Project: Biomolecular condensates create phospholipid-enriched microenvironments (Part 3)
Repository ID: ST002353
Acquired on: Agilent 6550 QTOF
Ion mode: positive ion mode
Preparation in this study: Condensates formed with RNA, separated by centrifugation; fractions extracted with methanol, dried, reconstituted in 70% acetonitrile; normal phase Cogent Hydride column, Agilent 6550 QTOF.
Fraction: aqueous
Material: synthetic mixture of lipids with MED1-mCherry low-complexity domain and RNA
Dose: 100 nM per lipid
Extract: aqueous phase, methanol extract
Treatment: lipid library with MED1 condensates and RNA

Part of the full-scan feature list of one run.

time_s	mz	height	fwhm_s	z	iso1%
523	258.209	6.7e3	20	-	-
523	347.230	6.6e3	18	-	-
523	342.303	6.5e3	37	-	-
524	269.139	1.9e4	89	-	-
524	358.213	1.7e4	10	-	-
524	371.317	1.3e4	46	-	-
524	111.044	9.4e3	6	-	-
524	363.166	7.9e3	8	-	-
524	211.132	7.6e3	25	-	-
524	278.259	7.2e3	33	-	-
525	249.221	2.1e4	96	-	-
525	354.230	1.9e4	89	-	-
525	256.128	6.5e3	33	-	-
525	309.279	6.4e3	32	-	-
525	291.160	6.2e3	11	-	-
526	283.264	1.3e4	70	-	-
526	259.158	9.6e3	36	-	-
526	109.101	8.7e3	39	-	-
526	355.290	8.7e3	14	-	-
526	792.063	8.2e3	10	-	-
526	342.060	8.1e3	9	-	-
526	339.229	7.3e3	35	-	-
526	249.110	7.2e3	9	-	-
526	406.014	6.9e3	8	-	-
526	103.061	6.0e3	13	-	-
527	206.079	2.1e4	39	-	-
527	102.091	1.9e4	71	-	-
527	143.118	1.6e4	63	-	-
527	219.173	1.4e4	75	-	-
527	58.064	9.9e3	16	-	-
527	156.081	8.1e3	23	-	-
527	97.074	7.8e3	34	-	-
528	167.094	2.9e4	14	-	-
528	226.189	1.9e4	52	-	-
528	146.045	1.6e4	14	-	-
528	271.227	1.3e4	67	-	-
528	228.232	1.1e4	48	-	-
528	243.195	1.1e4	45	-	-
528	303.199	8.3e3	43	-	-
528	339.289	7.3e3	36	-	-
